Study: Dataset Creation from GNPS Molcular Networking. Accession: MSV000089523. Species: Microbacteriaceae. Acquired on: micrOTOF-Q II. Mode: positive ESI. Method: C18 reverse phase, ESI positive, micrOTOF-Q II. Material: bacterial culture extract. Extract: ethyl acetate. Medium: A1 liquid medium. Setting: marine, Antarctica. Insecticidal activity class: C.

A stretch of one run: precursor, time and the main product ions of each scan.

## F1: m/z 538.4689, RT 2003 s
M/Z | 89.0409 | 99.1108 | 127.1474 | 271.2607 | 283.2715 | 285.2808 | 291.1810 | 293.2627 | 319.1657 | 327.2015 | 329.3040 | 330.3158 | 355.2513 | 387.3368 | 463.4086 | 477.2744 | 480.4530 | 520.4208 | 521.4350 | 523.3950 | 536.4749 | 536.6029
I(rel) | 6 | 7 | 8 | 24 | 11 | 11 | 7 | 6 | 9 | 20 | 100 | 23 | 9 | 18 | 12 | 11 | 7 | 7 | 49 | 7 | 15 | 49

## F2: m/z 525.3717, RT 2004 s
M/Z | 107.0801 | 133.0769 | 151.0765 | 270.3064 | 283.1739 | 284.1811 | 285.1484 | 314.3223 | 327.2049 | 328.2149 | 331.3161 | 357.3321 | 442.0651 | 468.1254 | 507.4256 | 508.4164 | 510.4182 | 522.0635 | 522.5941 | 523.3998 | 523.5950 | 525.3742
I(rel) | 1 | 1 | 1 | 1 | 5 | 1 | 1 | 2 | 4 | 1 | 1 | 1 | 1 | 2 | 3 | 4 | 2 | 1 | 17 | 1 | 11 | 100

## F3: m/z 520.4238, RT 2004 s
M/Z | 93.0544 | 103.0709 | 110.1000 | 131.1618 | 252.1879 | 269.2430 | 270.3043 | 285.2555 | 298.3353 | 301.1070 | 318.0893 | 342.1396 | 357.3416 | 391.2871 | 403.2394 | 450.3883 | 459.3130 | 464.4874 | 493.4412 | 507.4703 | 517.4386 | 518.4771
I(rel) | 27 | 27 | 29 | 22 | 21 | 26 | 20 | 21 | 36 | 21 | 22 | 20 | 23 | 27 | 79 | 32 | 38 | 27 | 26 | 22 | 27 | 100

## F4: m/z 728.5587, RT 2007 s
M/Z | 101.0507 | 258.1815 | 265.1815 | 287.2685 | 299.7142 | 305.7423 | 306.1381 | 311.1816 | 315.2798 | 325.3011 | 331.2285 | 338.3033 | 347.2390 | 363.3040 | 444.2620 | 635.4246 | 677.4749 | 709.5524 | 711.5640 | 712.5375 | 726.0042 | 726.5740
I(rel) | 31 | 50 | 27 | 25 | 31 | 24 | 24 | 25 | 82 | 33 | 45 | 28 | 24 | 40 | 25 | 32 | 25 | 43 | 100 | 53 | 24 | 98

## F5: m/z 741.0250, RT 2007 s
M/Z | 117.0927 | 262.1852 | 272.2217 | 273.1882 | 283.1962 | 291.2104 | 309.2748 | 311.2981 | 312.8421 | 315.2488 | 331.2165 | 341.3384 | 367.2568 | 369.2155 | 399.3794 | 407.3043 | 411.3564 | 416.8123 | 604.4081 | 727.5780 | 738.5637 | 741.0302
I(rel) | 100 | 34 | 29 | 31 | 27 | 77 | 77 | 70 | 28 | 30 | 39 | 28 | 36 | 34 | 44 | 34 | 32 | 27 | 27 | 81 | 70 | 32

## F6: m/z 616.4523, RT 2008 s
M/Z | 93.0628 | 106.0593 | 107.0939 | 115.1385 | 130.1623 | 283.2292 | 284.2650 | 311.2851 | 314.2984 | 334.2680 | 341.0312 | 395.3679 | 411.3642 | 415.2565 | 525.3805 | 596.4547 | 597.4600 | 599.4380 | 600.3778 | 614.4604 | 614.9511 | 616.4454
I(rel) | 4 | 4 | 4 | 4 | 12 | 3 | 9 | 4 | 3 | 4 | 3 | 5 | 5 | 8 | 5 | 8 | 10 | 4 | 3 | 11 | 5 | 100

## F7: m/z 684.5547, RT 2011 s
M/Z | 271.2705 | 301.2712 | 302.2809 | 313.3087 | 319.2961 | 355.0866 | 359.0378 | 359.3134 | 400.9779 | 415.2502 | 417.3838 | 429.0924 | 430.0874 | 431.0740 | 476.3964 | 493.4096 | 502.3980 | 639.5227 | 665.5009 | 667.5436 | 668.5350 | 682.5768
I(rel) | 16 | 100 | 18 | 33 | 22 | 18 | 27 | 23 | 16 | 24 | 15 | 77 | 40 | 24 | 18 | 17 | 16 | 18 | 15 | 53 | 21 | 31

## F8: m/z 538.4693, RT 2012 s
M/Z | 97.0976 | 103.0761 | 130.1521 | 271.2665 | 285.2729 | 286.2693 | 289.2670 | 327.2028 | 329.3021 | 330.2996 | 347.3173 | 387.3424 | 388.3507 | 405.3357 | 426.0077 | 463.3852 | 521.4315 | 521.5811 | 522.5162 | 523.4471 | 536.5265 | 536.5949
I(rel) | 6 | 4 | 6 | 27 | 11 | 5 | 4 | 6 | 100 | 13 | 11 | 15 | 5 | 6 | 4 | 7 | 29 | 5 | 6 | 4 | 18 | 23

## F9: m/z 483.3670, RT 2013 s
M/Z | 481.3499 | 483.3649
I(rel) | 44 | 100

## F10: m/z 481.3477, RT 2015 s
M/Z | 109.0974 | 121.0592 | 126.0510 | 258.1205 | 259.2033 | 269.1923 | 308.7390 | 310.7048 | 311.2920 | 312.3017 | 313.3046 | 342.2200 | 354.1830 | 357.2549 | 358.3236 | 439.1273 | 441.1219 | 465.3739 | 478.4466 | 479.2003 | 479.4417 | 481.3491
I(rel) | 1 | 1 | 1 | 1 | 1 | 1 | 1 | 1 | 5 | 7 | 1 | 1 | 1 | 1 | 1 | 2 | 1 | 1 | 1 | 1 | 2 | 100

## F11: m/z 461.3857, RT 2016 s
M/Z | 98.0637 | 100.0731 | 130.1583 | 268.8186 | 292.2067 | 297.7623 | 311.3020 | 315.1605 | 329.1851 | 345.2965 | 346.8179 | 352.0914 | 374.2598 | 395.1573 | 404.3944 | 419.2491 | 423.2135 | 443.3427 | 444.3515 | 445.3873 | 446.3878 | 459.3504
I(rel) | 24 | 34 | 27 | 26 | 37 | 17 | 33 | 24 | 23 | 37 | 32 | 25 | 20 | 26 | 18 | 27 | 18 | 24 | 31 | 48 | 59 | 100

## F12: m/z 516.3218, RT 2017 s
M/Z | 98.0935 | 105.0657 | 269.2161 | 290.1817 | 353.2029 | 369.2914 | 371.1914 | 389.3342 | 392.2972 | 393.2954 | 395.3120 | 407.3246 | 427.3926 | 473.0970 | 480.3412 | 482.3521 | 498.4107 | 499.4280 | 513.4040 | 514.2936 | 514.4132 | 516.3177
I(rel) | 32 | 7 | 6 | 7 | 7 | 6 | 6 | 6 | 50 | 18 | 8 | 6 | 6 | 9 | 33 | 6 | 7 | 7 | 18 | 33 | 46 | 100

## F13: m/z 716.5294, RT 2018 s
M/Z | 117.0922 | 244.1644 | 270.6990 | 273.2055 | 283.2822 | 291.2186 | 292.2123 | 299.7343 | 328.7630 | 329.2461 | 341.3377 | 349.2575 | 395.9456 | 399.3844 | 407.2974 | 429.2835 | 465.3522 | 523.4033 | 702.5093 | 713.5284 | 714.5555 | 716.5317
I(rel) | 94 | 21 | 50 | 25 | 54 | 99 | 21 | 20 | 22 | 22 | 34 | 47 | 21 | 39 | 34 | 23 | 31 | 29 | 30 | 25 | 86 | 100

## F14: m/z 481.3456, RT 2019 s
M/Z | 101.0552 | 134.0928 | 283.1874 | 309.2376 | 310.0401 | 311.2953 | 312.2938 | 313.3047 | 330.3309 | 388.4045 | 410.2845 | 424.3534 | 439.1232 | 440.1476 | 441.1332 | 447.4401 | 463.3898 | 464.3971 | 465.3845 | 479.0050 | 479.4444 | 481.3441
I(rel) | 3 | 2 | 4 | 2 | 2 | 2 | 9 | 5 | 2 | 2 | 3 | 2 | 6 | 2 | 5 | 2 | 6 | 3 | 2 | 2 | 13 | 100

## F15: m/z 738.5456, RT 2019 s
M/Z | 117.0876 | 262.1880 | 273.1675 | 284.2739 | 291.2161 | 292.7699 | 297.2750 | 300.1512 | 310.2777 | 311.2450 | 349.2603 | 393.7304 | 409.7844 | 429.2647 | 447.2665 | 465.3520 | 517.9155 | 639.3909 | 656.4598 | 723.5120 | 735.5439 | 736.5391
I(rel) | 100 | 18 | 18 | 19 | 46 | 17 | 27 | 19 | 16 | 17 | 29 | 19 | 19 | 17 | 19 | 16 | 17 | 34 | 19 | 23 | 35 | 31

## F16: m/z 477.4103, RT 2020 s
M/Z | 53.0495 | 130.1459 | 256.2707 | 279.1562 | 306.2412 | 311.2928 | 312.2910 | 321.1457 | 348.2715 | 349.3175 | 352.2863 | 358.1467 | 363.1622 | 377.2568 | 397.1486 | 409.3581 | 412.1601 | 417.3633 | 436.4200 | 459.2740 | 475.0828 | 475.3390
I(rel) | 14 | 20 | 19 | 13 | 14 | 100 | 12 | 16 | 12 | 12 | 13 | 11 | 18 | 12 | 19 | 19 | 12 | 14 | 12 | 12 | 19 | 31

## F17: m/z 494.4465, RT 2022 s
M/Z | 95.0417 | 102.1192 | 104.1064 | 127.1425 | 175.1895 | 177.1052 | 281.2047 | 283.1886 | 285.2823 | 294.1214 | 337.3540 | 343.3177 | 343.4214 | 361.3108 | 407.3943 | 439.1576 | 452.2301 | 475.3389 | 477.4131 | 478.4016 | 479.4337 | 492.4527
I(rel) | 23 | 26 | 22 | 34 | 23 | 22 | 21 | 54 | 46 | 26 | 32 | 57 | 20 | 25 | 24 | 21 | 23 | 29 | 100 | 25 | 20 | 85

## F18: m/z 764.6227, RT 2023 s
M/Z | 101.0666 | 102.1247 | 103.1314 | 144.0911 | 255.2296 | 256.2377 | 273.1933 | 283.2645 | 284.2711 | 309.2751 | 310.2842 | 311.2766 | 333.2334 | 338.2211 | 339.2295 | 371.3880 | 405.2620 | 407.2903 | 421.3638 | 701.4640 | 762.5607 | 764.6290
I(rel) | 26 | 77 | 27 | 9 | 12 | 8 | 10 | 96 | 26 | 25 | 16 | 13 | 11 | 8 | 8 | 8 | 8 | 12 | 10 | 10 | 46 | 100

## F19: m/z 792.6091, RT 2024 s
M/Z | 109.1081 | 130.1592 | 131.1620 | 300.1624 | 301.1935 | 331.1259 | 417.7913 | 440.8065 | 605.5894 | 792.5997
I(rel) | 4 | 100 | 11 | 3 | 4 | 4 | 4 | 3 | 4 | 8

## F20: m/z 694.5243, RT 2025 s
M/Z | 101.0666 | 115.0738 | 273.1902 | 280.1757 | 291.2119 | 292.7225 | 309.2917 | 311.2968 | 317.2169 | 327.1094 | 339.7720 | 349.2499 | 386.8565 | 447.2907 | 483.3618 | 512.6103 | 545.3643 | 599.4345 | 621.4169 | 665.4436 | 677.6147 | 692.5508
I(rel) | 43 | 41 | 69 | 22 | 93 | 29 | 33 | 52 | 24 | 24 | 24 | 100 | 23 | 25 | 27 | 22 | 40 | 28 | 27 | 35 | 26 | 61

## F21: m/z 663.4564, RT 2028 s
M/Z | 115.0984 | 251.0579 | 280.1971 | 283.2664 | 307.1106 | 311.2960 | 327.0777 | 328.0723 | 349.2529 | 383.1410 | 384.1491 | 439.2030 | 440.1921 | 465.3299 | 495.2697 | 496.2631 | 551.3210 | 552.3304 | 607.3865 | 608.3922 | 661.4857 | 663.4554
I(rel) | 5 | 7 | 4 | 7 | 9 | 15 | 37 | 12 | 7 | 51 | 17 | 56 | 8 | 5 | 15 | 6 | 27 | 16 | 86 | 44 | 23 | 100

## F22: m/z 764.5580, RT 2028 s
M/Z | 101.0680 | 102.1259 | 283.2627 | 762.5407
I(rel) | 60 | 100 | 8 | 3

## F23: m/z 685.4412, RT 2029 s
M/Z | 271.2651 | 299.0720 | 301.2664 | 315.2957 | 329.3007 | 355.0682 | 356.0737 | 375.2356 | 416.2641 | 429.0829 | 430.1037 | 431.1024 | 435.3593 | 440.2116 | 497.2733 | 609.3939 | 665.4564 | 666.6368 | 667.5372 | 668.5315 | 683.5002 | 685.4362
I(rel) | 7 | 5 | 12 | 4 | 10 | 7 | 4 | 5 | 4 | 20 | 4 | 5 | 6 | 4 | 4 | 4 | 12 | 10 | 14 | 11 | 9 | 100

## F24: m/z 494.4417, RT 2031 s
M/Z | 111.1175 | 117.0839 | 133.0923 | 171.1199 | 233.1706 | 285.2786 | 289.1647 | 309.2165 | 311.2277 | 343.3247 | 344.3140 | 347.1924 | 361.3332 | 401.3640 | 420.2474 | 422.4071 | 423.1518 | 426.3689 | 450.4166 | 477.4182 | 478.4197 | 492.4767
I(rel) | 22 | 12 | 18 | 16 | 15 | 100 | 12 | 12 | 14 | 62 | 21 | 12 | 19 | 19 | 15 | 12 | 16 | 13 | 12 | 54 | 20 | 26

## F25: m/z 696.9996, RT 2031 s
M/Z | 115.0672 | 117.0895 | 270.7087 | 273.1812 | 291.2126 | 299.7333 | 302.2025 | 309.2754 | 311.2812 | 312.2785 | 331.2412 | 349.2529 | 360.2437 | 369.3823 | 407.3021 | 439.1946 | 459.2946 | 466.3321 | 563.3771 | 683.5447 | 694.5261 | 695.4536
I(rel) | 27 | 69 | 52 | 36 | 40 | 23 | 28 | 34 | 22 | 19 | 26 | 29 | 32 | 22 | 100 | 32 | 24 | 21 | 22 | 30 | 42 | 43

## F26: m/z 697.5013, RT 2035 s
M/Z | 117.0930 | 273.1972 | 291.2183 | 309.2519 | 313.2983 | 329.2524 | 331.2027 | 371.2505 | 389.2592 | 407.2961 | 429.2829 | 523.3717 | 524.3649 | 545.3568 | 563.3687 | 603.3942 | 621.4047 | 661.4413 | 679.4537 | 681.5009 | 683.5159 | 695.6410
I(rel) | 60 | 46 | 100 | 27 | 26 | 34 | 46 | 67 | 41 | 90 | 42 | 38 | 25 | 25 | 39 | 36 | 38 | 40 | 27 | 27 | 53 | 24

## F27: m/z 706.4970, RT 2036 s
M/Z | 327.0844 | 383.1387 | 384.1427 | 439.2047 | 440.2100 | 495.2654 | 496.2650 | 551.3262 | 607.3903 | 608.3880 | 663.4489 | 664.4570 | 665.4556
I(rel) | 6 | 25 | 6 | 40 | 9 | 36 | 10 | 6 | 19 | 9 | 100 | 52 | 14

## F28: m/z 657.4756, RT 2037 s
M/Z | 101.0570 | 265.1618 | 277.7196 | 300.2228 | 301.2250 | 303.1761 | 351.2386 | 356.2085 | 391.2320 | 425.3489 | 447.2812 | 459.2686 | 460.2978 | 530.3474 | 560.3527 | 598.4532 | 607.3721 | 621.4150 | 639.4960 | 640.4946 | 641.5010 | 655.5151
I(rel) | 100 | 11 | 8 | 8 | 7 | 7 | 8 | 7 | 11 | 8 | 12 | 25 | 9 | 14 | 11 | 9 | 14 | 10 | 37 | 14 | 18 | 12

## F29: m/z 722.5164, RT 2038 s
M/Z | 327.0753 | 341.3445 | 342.3436 | 383.1414 | 384.1432 | 439.2045 | 440.2054 | 495.2646 | 496.2708 | 497.2763 | 551.3173 | 607.3949 | 608.3948 | 663.4524 | 664.4487 | 665.4596 | 685.4357 | 686.4304 | 722.5148
I(rel) | 9 | 5 | 3 | 18 | 8 | 51 | 15 | 40 | 13 | 3 | 4 | 19 | 9 | 100 | 61 | 7 | 86 | 5 | 9

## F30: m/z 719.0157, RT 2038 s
M/Z | 117.0949 | 262.1985 | 283.2905 | 291.2184 | 302.1964 | 327.0846 | 341.3346 | 349.2610 | 357.7783 | 383.1447 | 399.3788 | 439.2057 | 465.3521 | 495.2604 | 563.3835 | 607.4000 | 663.4499 | 664.4542 | 672.5372 | 673.0682 | 716.5444 | 717.0466
I(rel) | 5 | 6 | 8 | 6 | 5 | 7 | 14 | 6 | 4 | 23 | 6 | 59 | 4 | 37 | 5 | 27 | 100 | 18 | 4 | 5 | 5 | 4

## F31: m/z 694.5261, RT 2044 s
M/Z | 117.0885 | 262.1910 | 270.7033 | 273.1817 | 291.2171 | 292.2121 | 309.2731 | 311.2868 | 320.2484 | 331.2047 | 349.2591 | 407.3033 | 408.3114 | 439.2035 | 447.2885 | 465.3419 | 482.3768 | 487.3228 | 505.3339 | 523.3726 | 524.3851 | 663.4484
I(rel) | 100 | 25 | 21 | 52 | 51 | 21 | 19 | 27 | 20 | 17 | 66 | 66 | 34 | 19 | 18 | 27 | 21 | 18 | 28 | 26 | 18 | 22

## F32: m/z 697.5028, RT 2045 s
M/Z | 115.0720 | 117.0887 | 273.1871 | 291.2187 | 292.2158 | 309.2530 | 313.1913 | 331.2086 | 349.2573 | 360.7468 | 371.2451 | 372.2394 | 389.2529 | 407.3007 | 424.3217 | 429.2703 | 465.3424 | 487.3151 | 505.3194 | 506.3309 | 545.3773 | 683.5332
I(rel) | 21 | 100 | 38 | 48 | 30 | 21 | 18 | 22 | 32 | 19 | 34 | 19 | 53 | 19 | 18 | 31 | 22 | 38 | 30 | 21 | 34 | 25

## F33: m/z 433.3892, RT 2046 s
M/Z | 79.9589 | 91.0419 | 117.9323 | 119.1180 | 283.2640 | 284.0950 | 284.2565 | 284.3261 | 296.3303 | 306.2342 | 327.2123 | 348.2301 | 361.2639 | 380.8122 | 399.3274 | 414.3392 | 415.2372 | 415.3450 | 431.1908 | 433.3860
I(rel) | 11 | 13 | 10 | 21 | 100 | 7 | 19 | 16 | 13 | 13 | 6 | 7 | 25 | 5 | 20 | 20 | 11 | 6 | 10 | 14

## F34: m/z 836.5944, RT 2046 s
M/Z | 117.1022 | 118.0930 | 147.0593 | 283.2972 | 289.2010 | 291.2229 | 299.7197 | 318.6918 | 349.2575 | 399.3891 | 407.2938 | 427.4144 | 465.3347 | 496.3020 | 503.3048 | 511.3323 | 523.3712 | 532.4005 | 552.3702 | 564.3625 | 653.4559 | 836.5885
I(rel) | 54 | 44 | 39 | 44 | 45 | 46 | 79 | 61 | 65 | 52 | 40 | 43 | 45 | 46 | 49 | 42 | 71 | 54 | 63 | 66 | 40 | 100

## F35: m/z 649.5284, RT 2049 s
M/Z | 99.0383 | 101.0565 | 117.0912 | 267.3258 | 269.2620 | 291.2189 | 309.2841 | 331.2307 | 331.7231 | 336.3159 | 343.1967 | 344.7360 | 369.3696 | 417.2458 | 429.3362 | 538.2908 | 561.3725 | 631.4423 | 635.4549 | 646.5076 | 647.4828 | 647.9210
I(rel) | 22 | 11 | 11 | 13 | 11 | 13 | 20 | 12 | 14 | 11 | 16 | 11 | 14 | 19 | 25 | 11 | 13 | 14 | 21 | 100 | 64 | 12

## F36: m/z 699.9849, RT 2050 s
M/Z | 117.0866 | 273.1852 | 273.6960 | 292.2249 | 302.1999 | 311.2938 | 320.7495 | 331.2253 | 389.2527 | 447.2868 | 503.3138 | 506.3403 | 540.4531 | 563.3607 | 621.4371 | 677.4588 | 680.5058 | 683.5233 | 684.5140 | 696.9907 | 697.5054 | 699.9858
I(rel) | 45 | 12 | 19 | 13 | 13 | 18 | 14 | 19 | 14 | 20 | 27 | 11 | 44 | 14 | 12 | 14 | 11 | 21 | 10 | 10 | 31 | 100

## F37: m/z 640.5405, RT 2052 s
M/Z | 117.0886 | 265.1922 | 285.2775 | 315.2841 | 329.3066 | 333.1892 | 343.3146 | 371.2327 | 373.3273 | 387.2171 | 391.3436 | 392.3687 | 431.3685 | 449.3779 | 459.2820 | 565.4957 | 622.4743 | 623.4986 | 624.5239 | 625.5099 | 637.5696 | 638.5411
I(rel) | 8 | 10 | 100 | 23 | 28 | 8 | 19 | 10 | 18 | 6 | 23 | 6 | 16 | 6 | 10 | 6 | 6 | 71 | 37 | 11 | 6 | 10

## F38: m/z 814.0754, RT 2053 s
M/Z | 96.0747 | 110.0538 | 117.1041 | 273.1944 | 293.7301 | 298.2449 | 302.1948 | 313.1877 | 341.3491 | 353.8084 | 392.2426 | 398.8242 | 401.2346 | 402.0647 | 413.3518 | 422.3298 | 441.2760 | 458.3265 | 483.3704 | 669.5098 | 799.6451 | 814.0786
I(rel) | 79 | 81 | 67 | 75 | 67 | 67 | 70 | 76 | 76 | 100 | 61 | 72 | 64 | 73 | 72 | 61 | 85 | 63 | 61 | 75 | 63 | 94

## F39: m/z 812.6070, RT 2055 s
M/Z | 133.0902 | 275.1397 | 282.6882 | 283.3013 | 295.2067 | 302.1994 | 342.3408 | 386.2232 | 404.2661 | 419.4569 | 421.2367 | 427.3072 | 428.3051 | 444.8341 | 465.3276 | 485.4622 | 502.9021 | 552.4470 | 797.5283 | 805.0529 | 806.5591 | 812.6039
I(rel) | 22 | 13 | 15 | 18 | 13 | 14 | 11 | 11 | 13 | 11 | 10 | 10 | 12 | 12 | 20 | 10 | 10 | 11 | 10 | 13 | 13 | 100

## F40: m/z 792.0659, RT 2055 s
M/Z | 117.0884 | 130.1584 | 131.1626 | 378.2431
I(rel) | 3 | 100 | 11 | 4

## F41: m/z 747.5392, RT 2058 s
M/Z | 101.0587 | 276.1532 | 320.1735 | 341.3344 | 342.3507 | 346.2189 | 348.2925 | 377.2172 | 385.3583 | 391.1251 | 538.4514 | 561.3384 | 612.8691 | 646.2953 | 709.3819 | 710.3911 | 727.5886 | 743.2125 | 744.5815 | 745.4001 | 745.5660 | 747.5398
I(rel) | 16 | 11 | 12 | 54 | 17 | 11 | 11 | 11 | 28 | 11 | 11 | 11 | 17 | 11 | 29 | 13 | 11 | 12 | 27 | 16 | 54 | 100

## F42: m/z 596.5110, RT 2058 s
M/Z | 171.0816 | 271.2690 | 283.1559 | 285.2775 | 286.2737 | 296.1449 | 313.1116 | 329.2984 | 330.3169 | 341.3387 | 347.2961 | 387.3555 | 403.2245 | 424.4389 | 577.4630 | 579.4860 | 580.4835 | 580.7886 | 581.4633 | 581.6523 | 583.4540 | 594.5275
I(rel) | 12 | 16 | 14 | 12 | 21 | 12 | 12 | 100 | 24 | 19 | 14 | 21 | 24 | 13 | 17 | 82 | 30 | 12 | 12 | 12 | 25 | 19

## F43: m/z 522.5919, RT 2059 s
M/Z | 231.1886 | 270.0681 | 270.3084 | 271.3163 | 283.1787 | 296.3303 | 298.3386 | 300.0878 | 312.2228 | 313.3311 | 335.2766 | 343.3502 | 354.3130 | 357.3218 | 387.2685 | 473.3954 | 505.4071 | 507.4112 | 509.3775 | 520.1649 | 520.4715 | 522.5953
I(rel) | 2 | 2 | 5 | 4 | 3 | 2 | 10 | 4 | 2 | 2 | 3 | 2 | 2 | 3 | 2 | 2 | 3 | 8 | 2 | 3 | 6 | 100

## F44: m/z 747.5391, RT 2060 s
M/Z | 115.0690 | 117.0906 | 133.0850 | 273.1928 | 283.2986 | 309.1876 | 311.3339 | 312.2769 | 314.2419 | 333.7789 | 341.3474 | 377.2328 | 386.3571 | 537.4623 | 612.8903 | 727.5783 | 739.0344 | 739.5364 | 742.4929 | 744.5667 | 745.5724 | 747.5421
I(rel) | 11 | 13 | 19 | 10 | 10 | 11 | 8 | 9 | 11 | 9 | 37 | 9 | 11 | 10 | 12 | 10 | 8 | 14 | 8 | 18 | 27 | 100

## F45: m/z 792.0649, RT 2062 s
M/Z | 99.0791 | 117.0888 | 130.1565 | 131.0886 | 131.1640 | 263.7295 | 273.1738 | 302.6942 | 331.7267 | 355.7910 | 371.2362 | 380.2886 | 382.8312 | 389.2502 | 397.8590 | 425.3970 | 429.2804 | 439.2654 | 549.3454 | 551.3336 | 777.6301 | 783.7288
I(rel) | 8 | 16 | 100 | 8 | 17 | 9 | 17 | 9 | 9 | 8 | 9 | 9 | 11 | 17 | 9 | 10 | 10 | 8 | 9 | 8 | 9 | 10

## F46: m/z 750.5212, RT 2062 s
M/Z | 117.0861 | 276.1617 | 283.2822 | 291.2063 | 291.7206 | 296.1799 | 298.3064 | 311.3329 | 341.3391 | 342.3429 | 372.7759 | 373.2668 | 385.3601 | 399.3815 | 400.3787 | 513.3726 | 583.3468 | 740.0810 | 741.6279 | 747.5501 | 748.0378 | 748.5408
I(rel) | 33 | 23 | 18 | 27 | 25 | 20 | 21 | 38 | 100 | 34 | 18 | 20 | 36 | 50 | 19 | 22 | 20 | 19 | 20 | 86 | 54 | 80

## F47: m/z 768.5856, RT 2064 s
M/Z | 95.0837 | 117.0916 | 133.0818 | 227.1951 | 270.7168 | 283.2985 | 299.7240 | 302.2008 | 324.7083 | 328.7496 | 333.2768 | 336.2495 | 341.3369 | 377.3696 | 385.3683 | 498.8943 | 524.8391 | 571.3080 | 761.0486 | 765.5099 | 766.5496 | 768.5825
I(rel) | 1 | 3 | 3 | 1 | 2 | 1 | 2 | 2 | 1 | 1 | 1 | 2 | 4 | 1 | 4 | 1 | 1 | 1 | 1 | 1 | 4 | 100

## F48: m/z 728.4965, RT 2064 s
M/Z | 101.0576 | 117.0931 | 295.6846 | 298.1669 | 309.1967 | 314.7454 | 327.2004 | 333.1774 | 341.3437 | 358.2725 | 385.3702 | 394.7978 | 429.2693 | 685.4167 | 711.5798 | 717.0005 | 717.5075 | 719.4872 | 720.9849 | 725.5446 | 726.0177 | 726.5576
I(rel) | 63 | 18 | 22 | 26 | 24 | 18 | 25 | 25 | 48 | 22 | 32 | 18 | 21 | 26 | 27 | 22 | 40 | 31 | 19 | 64 | 92 | 100

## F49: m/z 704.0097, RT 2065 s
M/Z | 117.0869 | 133.0868 | 265.1639 | 297.3093 | 310.1954 | 341.3447 | 353.2253 | 377.2138 | 380.2807 | 385.3617 | 386.3632 | 420.2358 | 540.4570 | 569.3480 | 571.3461 | 667.5253 | 694.9763 | 695.4713 | 697.4478 | 700.9764 | 701.5515 | 704.0072
I(rel) | 49 | 58 | 90 | 41 | 42 | 100 | 83 | 59 | 49 | 88 | 68 | 37 | 56 | 39 | 39 | 36 | 47 | 59 | 38 | 34 | 73 | 91

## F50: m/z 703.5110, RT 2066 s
M/Z | 133.0867 | 274.1701 | 276.1613 | 336.2533 | 341.3407 | 356.2813 | 358.2781 | 377.2042 | 385.3641 | 397.2295 | 399.8114 | 503.3131 | 568.8640 | 684.5306 | 694.9954 | 695.4933 | 697.4488 | 697.9888 | 700.5483 | 700.9621 | 701.5416 | 703.5148
I(rel) | 16 | 18 | 18 | 15 | 59 | 18 | 18 | 15 | 22 | 14 | 15 | 23 | 16 | 18 | 51 | 23 | 15 | 15 | 16 | 33 | 46 | 100

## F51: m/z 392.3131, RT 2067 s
M/Z | 108.0454 | 109.0372 | 116.0459 | 126.0580 | 127.0508 | 130.1518 | 133.0880 | 311.9152 | 319.2773 | 320.2500 | 330.3225 | 349.1686 | 362.3148 | 377.3963 | 392.3116
I(rel) | 100 | 5 | 3 | 35 | 3 | 5 | 3 | 5 | 3 | 3 | 4 | 3 | 4 | 3 | 16

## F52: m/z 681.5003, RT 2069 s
M/Z | 133.1053 | 298.3206 | 309.1918 | 341.3401 | 353.2107 | 358.2650 | 383.1367 | 385.3679 | 386.3657 | 397.2379 | 421.2333 | 429.0896 | 439.2134 | 441.2795 | 495.2558 | 546.8401 | 663.4465 | 664.4470 | 666.6320 | 667.5797 | 672.9950 | 679.4717
I(rel) | 26 | 25 | 28 | 100 | 25 | 25 | 28 | 62 | 22 | 23 | 23 | 34 | 25 | 22 | 28 | 31 | 48 | 30 | 57 | 22 | 44 | 39

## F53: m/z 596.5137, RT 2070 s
M/Z | 111.1201 | 125.1310 | 129.0901 | 271.2662 | 285.2904 | 298.3031 | 299.2982 | 300.2904 | 329.3013 | 330.3069 | 343.3232 | 387.3451 | 411.3009 | 428.4438 | 447.3388 | 487.3257 | 566.4042 | 579.4804 | 580.4819 | 581.4737 | 594.5947 | 596.5053
I(rel) | 6 | 4 | 5 | 22 | 11 | 4 | 34 | 7 | 100 | 27 | 10 | 24 | 10 | 4 | 4 | 5 | 5 | 40 | 10 | 6 | 14 | 46

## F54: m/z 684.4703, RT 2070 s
M/Z | 117.0937 | 133.0965 | 276.1508 | 282.2689 | 292.7214 | 298.1635 | 314.2364 | 333.1871 | 336.2564 | 341.3409 | 342.3633 | 377.2194 | 421.2403 | 429.0868 | 430.0861 | 547.3230 | 666.6384 | 667.5347 | 667.6359 | 675.4661 | 681.9895 | 682.5373
I(rel) | 33 | 36 | 49 | 42 | 52 | 34 | 34 | 26 | 68 | 100 | 39 | 29 | 54 | 67 | 37 | 28 | 58 | 51 | 44 | 42 | 60 | 66

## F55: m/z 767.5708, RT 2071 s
M/Z | 102.1229 | 115.0751 | 117.0852 | 255.2339 | 270.7098 | 273.1920 | 291.2105 | 302.1958 | 341.3422 | 349.2675 | 360.2434 | 377.8081 | 385.3701 | 407.2997 | 429.2706 | 431.3249 | 437.8254 | 463.3289 | 465.3399 | 557.3463 | 764.5532 | 765.5417
I(rel) | 91 | 58 | 100 | 34 | 58 | 56 | 38 | 39 | 68 | 48 | 42 | 27 | 35 | 40 | 35 | 41 | 28 | 35 | 55 | 36 | 46 | 91

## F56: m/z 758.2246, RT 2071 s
M/Z | 265.2390 | 266.9876 | 281.0477 | 299.0641 | 300.0708 | 301.0569 | 309.2226 | 316.2120 | 326.9569 | 331.2250 | 355.0823 | 359.0394 | 360.0408 | 429.0820 | 430.0850 | 503.1120 | 504.0978 | 505.1121 | 743.5552 | 755.4880 | 756.5478 | 758.2188
I(rel) | 15 | 14 | 22 | 80 | 19 | 25 | 19 | 17 | 19 | 16 | 20 | 22 | 15 | 59 | 35 | 93 | 42 | 27 | 15 | 17 | 18 | 100

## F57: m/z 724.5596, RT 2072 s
M/Z | 133.1002 | 199.1732 | 283.2557 | 298.2361 | 311.3368 | 331.7250 | 332.2432 | 341.3394 | 349.2883 | 356.2964 | 358.2988 | 369.3705 | 440.2054 | 489.3465 | 553.3945 | 608.8720 | 663.4745 | 707.5425 | 708.5373 | 721.5534 | 722.4979 | 724.5542
I(rel) | 1 | 2 | 1 | 1 | 1 | 1 | 1 | 5 | 1 | 2 | 1 | 2 | 1 | 1 | 2 | 1 | 1 | 2 | 1 | 2 | 3 | 100

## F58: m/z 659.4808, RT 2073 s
M/Z | 117.0882 | 133.0825 | 255.1416 | 276.1587 | 283.1780 | 287.1736 | 291.7251 | 309.1887 | 317.7024 | 341.3407 | 353.2167 | 355.7894 | 371.2447 | 377.2194 | 385.3689 | 397.2458 | 415.2553 | 421.2283 | 459.2908 | 513.4073 | 650.9563 | 657.5037
I(rel) | 38 | 46 | 33 | 46 | 42 | 33 | 29 | 73 | 30 | 100 | 38 | 50 | 40 | 36 | 66 | 33 | 31 | 42 | 46 | 44 | 36 | 100

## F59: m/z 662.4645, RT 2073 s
M/Z | 133.0938 | 276.1665 | 297.3101 | 311.2838 | 328.1975 | 333.1926 | 336.2527 | 336.7654 | 341.3396 | 342.3515 | 353.2109 | 358.2648 | 385.3741 | 421.2434 | 428.2961 | 527.3027 | 652.4415 | 653.9416 | 659.5157 | 659.9674 | 660.4811 | 662.4666
I(rel) | 23 | 22 | 28 | 24 | 19 | 21 | 35 | 30 | 56 | 41 | 20 | 35 | 39 | 26 | 20 | 30 | 23 | 29 | 31 | 33 | 30 | 100

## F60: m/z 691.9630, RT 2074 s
M/Z | 101.0567 | 255.2263 | 270.7201 | 273.1842 | 280.2012 | 291.2104 | 295.1895 | 299.7260 | 306.1570 | 311.3217 | 349.2499 | 407.3070 | 431.2555 | 440.3128 | 442.7706 | 465.3421 | 477.2654 | 526.2260 | 616.4677 | 621.4056 | 680.4180 | 689.5178
I(rel) | 14 | 23 | 21 | 32 | 22 | 37 | 18 | 16 | 14 | 29 | 44 | 29 | 14 | 14 | 14 | 49 | 33 | 14 | 16 | 24 | 19 | 100

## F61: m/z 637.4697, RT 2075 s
M/Z | 117.0888 | 265.1678 | 269.2450 | 270.2507 | 283.2487 | 297.3038 | 298.1689 | 336.2458 | 341.3390 | 342.3418 | 343.3713 | 377.2144 | 385.3696 | 389.2638 | 397.2544 | 451.2716 | 489.4224 | 613.3217 | 618.4249 | 623.4972 | 629.4655 | 635.4251
I(rel) | 49 | 28 | 35 | 37 | 53 | 36 | 36 | 32 | 57 | 45 | 29 | 59 | 36 | 31 | 38 | 30 | 42 | 29 | 36 | 100 | 34 | 66

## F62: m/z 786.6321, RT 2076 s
M/Z | 101.0697 | 103.0338 | 279.6970 | 285.2748 | 287.2540 | 291.2209 | 298.1611 | 299.7150 | 306.2588 | 318.7763 | 324.2278 | 341.3359 | 357.7604 | 367.1935 | 407.3038 | 447.2341 | 471.3161 | 523.3992 | 769.5863 | 770.5685 | 771.5973 | 786.6276
I(rel) | 6 | 6 | 6 | 7 | 6 | 11 | 5 | 5 | 6 | 8 | 5 | 9 | 5 | 7 | 8 | 7 | 6 | 6 | 10 | 9 | 7 | 100

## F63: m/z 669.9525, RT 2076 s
M/Z | 102.0618 | 117.0891 | 134.0817 | 251.2010 | 282.2142 | 283.2671 | 284.2622 | 311.3076 | 317.2068 | 325.2993 | 326.3271 | 341.2574 | 366.2552 | 372.3239 | 427.3930 | 487.2207 | 505.3229 | 530.3730 | 621.4302 | 637.4885 | 651.4967 | 667.4283
I(rel) | 38 | 39 | 42 | 39 | 43 | 59 | 42 | 68 | 39 | 88 | 100 | 39 | 39 | 46 | 56 | 42 | 48 | 48 | 54 | 53 | 46 | 39
